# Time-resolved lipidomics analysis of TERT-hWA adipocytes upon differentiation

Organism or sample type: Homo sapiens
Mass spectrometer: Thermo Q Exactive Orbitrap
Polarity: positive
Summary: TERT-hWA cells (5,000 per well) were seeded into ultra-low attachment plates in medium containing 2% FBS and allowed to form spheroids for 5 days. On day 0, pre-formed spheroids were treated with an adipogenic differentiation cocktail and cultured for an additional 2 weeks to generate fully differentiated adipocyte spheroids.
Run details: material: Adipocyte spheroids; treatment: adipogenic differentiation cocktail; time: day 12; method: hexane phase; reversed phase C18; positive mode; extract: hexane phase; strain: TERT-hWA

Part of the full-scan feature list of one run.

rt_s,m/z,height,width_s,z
954,628.5001,5.6e4,70,-
954,335.2213,5.4e4,91,-
954,505.3647,5.1e4,46,-
956,812.7342,4.4e5,16,1
956,810.7190,3.3e5,32,1
956,804.7110,6.8e4,19,-
956,791.6185,6.7e4,35,-
956,853.7694,6.2e4,13,-
956,295.2270,5.3e4,29,-
959,909.6933,8.4e4,67,-
959,378.9007,7.6e4,593,-
959,462.1473,6.2e4,169,-
959,465.3777,5.3e4,54,-
962,846.7561,9.9e4,19,-
962,777.6795,7.0e4,16,-
962,272.2587,5.3e4,72,-
965,980.2788,3.2e5,13,1
965,838.6941,2.5e5,13,-
965,886.7510,1.8e5,78,1
965,843.6479,1.3e5,13,-
965,892.7097,1.0e5,91,-
965,881.7207,7.5e4,40,-
965,399.2506,7.1e4,390,-
965,874.7492,6.1e4,19,-
965,402.8249,6.0e4,64,-
965,880.7581,5.9e4,19,-
965,388.2546,5.1e4,24,-
967,883.6787,3.6e5,67,1
967,857.6630,2.8e5,40,1
967,812.6768,1.5e5,19,-
967,876.7686,1.3e5,51,1
967,840.6998,1.1e5,11,-
967,914.7809,1.1e5,137,1
967,946.8439,6.4e4,21,-
967,326.2541,5.6e4,113,-
970,794.7233,3.5e5,19,1
970,780.7076,2.0e5,19,1
970,437.3628,1.4e5,19,-
970,1105.8634,9.4e4,13,-
970,817.6339,7.4e4,11,-
970,780.6714,7.2e4,11,-
970,409.3724,5.6e4,83,-
970,818.7246,5.4e4,16,-
970,252.9974,5.4e4,45,-
973,664.5882,1.9e5,16,1
973,692.6201,1.1e5,11,-
973,441.7884,9.2e4,352,-
973,300.2170,4.9e4,35,-
975,529.4623,4.2e5,19,1
975,809.6075,1.8e5,32,1
975,669.5440,1.3e5,16,-
975,311.2564,6.3e4,38,-
975,384.2080,6.1e4,51,-
975,904.7988,4.8e4,40,-
978,878.7809,1.9e5,67,1
978,883.7357,1.0e5,38,1
978,305.2528,6.2e4,161,-
978,271.1525,5.6e4,91,-
981,820.7397,2.3e5,16,1
981,806.7239,1.4e5,16,-
981,793.7068,7.4e4,29,-
981,450.3582,5.3e4,13,-
983,852.7654,1.4e5,21,-
983,857.7208,1.1e5,19,-
983,642.6041,9.9e4,13,-
983,806.6870,7.9e4,11,-
983,276.8786,5.3e4,16,-
989,869.6643,3.2e5,11,1
989,383.3313,1.5e5,24,-
989,885.6375,1.5e5,13,-
989,505.8636,1.2e5,441,-
989,849.7549,1.1e5,37,-
989,880.7955,7.6e4,21,-
989,295.2268,7.1e4,65,-
989,411.3471,6.3e4,19,-
991,843.6484,1.2e5,16,-
991,839.6960,9.0e4,11,-
991,869.7919,8.0e4,24,-
991,313.2354,5.7e4,35,-
994,776.6775,3.0e5,30,1
994,781.6329,1.7e5,27,-
994,785.5958,8.0e4,11,-
994,256.8507,7.6e4,105,-
994,499.9054,5.2e4,24,-
997,567.3221,6.9e4,40,-
997,299.1469,5.9e4,35,-
997,262.1655,4.9e4,19,-
997,274.2016,4.6e4,21,-
997,719.8551,4.3e4,13,-
999,255.0590,1.9e5,40,-
999,911.7088,1.3e5,62,-
999,369.8881,1.2e5,722,-
999,425.2153,7.4e4,376,-
999,836.6279,5.4e4,21,-
999,331.2233,5.1e4,16,-
999,269.1365,4.9e4,27,-
1002,821.6621,1.7e5,19,-
1002,760.8228,1.4e5,486,-
1002,782.6363,9.9e4,24,-
1002,919.7373,9.8e4,104,1
